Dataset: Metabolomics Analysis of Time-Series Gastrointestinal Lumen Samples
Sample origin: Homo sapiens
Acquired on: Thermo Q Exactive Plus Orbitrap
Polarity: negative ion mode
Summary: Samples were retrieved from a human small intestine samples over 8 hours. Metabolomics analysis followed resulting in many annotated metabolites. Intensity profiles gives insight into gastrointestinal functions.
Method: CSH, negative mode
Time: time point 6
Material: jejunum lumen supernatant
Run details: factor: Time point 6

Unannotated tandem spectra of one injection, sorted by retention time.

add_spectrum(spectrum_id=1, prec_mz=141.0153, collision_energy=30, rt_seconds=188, ions=[(113.626, 999), (130.557, 788)])

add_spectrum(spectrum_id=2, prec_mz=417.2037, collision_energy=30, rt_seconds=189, ions=[(73.081, 695), (118.921, 753), (168.991, 727), (203.168, 683), (234.978, 742), (314.871, 827), (316.872, 839), (334.845, 999)])

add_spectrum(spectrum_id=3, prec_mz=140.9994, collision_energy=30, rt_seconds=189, ions=[(80.248, 885), (84.157, 743), (86.304, 749), (86.587, 999)])

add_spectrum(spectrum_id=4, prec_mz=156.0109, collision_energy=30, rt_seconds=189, ions=[(79.979, 34), (92.049, 488), (156.011, 999)])

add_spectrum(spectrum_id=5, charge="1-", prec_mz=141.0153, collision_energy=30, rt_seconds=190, ions=[(134.089, 999), (135.068, 989)])

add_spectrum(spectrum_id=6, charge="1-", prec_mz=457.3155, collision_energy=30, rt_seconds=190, ions=[(119.063, 159), (229.256, 134), (304.197, 144), (392.851, 999), (393.850, 152)])

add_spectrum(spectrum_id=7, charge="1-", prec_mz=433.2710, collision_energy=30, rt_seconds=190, ions=[(75.109, 911), (89.114, 715), (117.941, 645), (130.108, 863), (348.946, 746), (414.822, 999)])

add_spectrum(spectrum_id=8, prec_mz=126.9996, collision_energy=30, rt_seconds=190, ions=[(83.455, 977), (125.363, 999)])

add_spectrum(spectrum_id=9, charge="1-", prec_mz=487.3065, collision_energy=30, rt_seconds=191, ions=[(181.954, 500), (281.249, 552), (283.264, 999), (344.876, 720)])

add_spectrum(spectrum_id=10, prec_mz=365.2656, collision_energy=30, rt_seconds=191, ions=[(283.263, 999), (365.265, 195)])

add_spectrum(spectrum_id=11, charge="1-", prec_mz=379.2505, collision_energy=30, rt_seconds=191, ions=[(283.263, 999)])

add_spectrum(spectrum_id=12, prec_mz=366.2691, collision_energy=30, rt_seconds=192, ions=[(283.262, 104), (284.266, 999), (366.270, 283)])

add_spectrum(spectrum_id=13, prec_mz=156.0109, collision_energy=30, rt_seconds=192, ions=[(78.972, 34), (79.979, 38), (92.049, 482), (156.011, 999)])

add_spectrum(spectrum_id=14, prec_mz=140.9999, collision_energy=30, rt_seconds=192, ions=[(71.300, 837), (75.468, 999), (116.890, 765), (123.665, 790)])

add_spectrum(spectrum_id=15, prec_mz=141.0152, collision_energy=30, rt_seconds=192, ions=[(88.937, 610), (95.944, 540), (98.954, 999), (141.019, 744)])

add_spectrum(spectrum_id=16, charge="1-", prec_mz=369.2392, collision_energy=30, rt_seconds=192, ions=[(94.978, 204), (132.968, 218), (164.010, 235), (203.062, 233), (212.232, 262), (323.330, 999)])

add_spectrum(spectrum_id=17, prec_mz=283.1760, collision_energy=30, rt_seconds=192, ions=[(70.814, 999)])

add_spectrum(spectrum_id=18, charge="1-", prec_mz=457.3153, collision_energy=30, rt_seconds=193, ions=[(115.864, 60), (154.946, 553), (172.957, 999), (238.761, 66), (283.262, 76), (304.213, 86), (310.298, 73), (374.806, 72)])

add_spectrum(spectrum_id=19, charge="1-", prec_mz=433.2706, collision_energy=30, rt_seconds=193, ions=[(79.006, 72), (127.000, 374), (270.157, 89), (283.264, 999), (304.204, 135), (351.251, 530), (365.267, 129)])

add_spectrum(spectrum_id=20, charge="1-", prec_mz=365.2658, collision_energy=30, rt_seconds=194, ions=[(283.263, 999), (365.266, 226)])

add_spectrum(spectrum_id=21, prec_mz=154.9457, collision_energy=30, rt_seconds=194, ions=[(130.896, 8), (154.946, 999)])

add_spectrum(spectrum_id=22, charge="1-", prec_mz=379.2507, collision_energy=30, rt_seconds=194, ions=[(283.263, 999)])

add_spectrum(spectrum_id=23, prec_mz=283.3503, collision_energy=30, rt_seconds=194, ions=[(70.814, 999)])

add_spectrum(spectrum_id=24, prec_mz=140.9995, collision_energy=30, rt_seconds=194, ions=[(75.133, 807), (112.558, 999), (119.132, 805), (124.524, 749), (131.302, 840)])

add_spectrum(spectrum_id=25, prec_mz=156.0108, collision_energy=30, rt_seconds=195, ions=[(78.972, 19), (92.049, 450), (156.011, 999)])

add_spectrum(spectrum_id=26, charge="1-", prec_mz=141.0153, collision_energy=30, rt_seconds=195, ions=[(79.217, 534), (85.999, 493), (95.149, 497), (141.018, 999)])

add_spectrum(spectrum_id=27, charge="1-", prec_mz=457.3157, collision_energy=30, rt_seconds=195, ions=[(84.876, 249), (85.869, 244), (87.104, 281), (154.946, 421), (172.957, 980), (392.853, 999)])

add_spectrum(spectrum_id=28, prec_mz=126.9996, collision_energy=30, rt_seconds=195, ions=[(77.320, 988), (79.383, 963), (86.271, 980), (98.194, 999)])

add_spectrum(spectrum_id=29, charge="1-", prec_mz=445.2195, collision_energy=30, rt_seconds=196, ions=[(108.800, 564), (201.226, 999), (331.266, 877), (369.495, 635)])

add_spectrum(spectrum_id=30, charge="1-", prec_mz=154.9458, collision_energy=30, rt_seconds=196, ions=[(72.991, 9), (154.946, 999)])
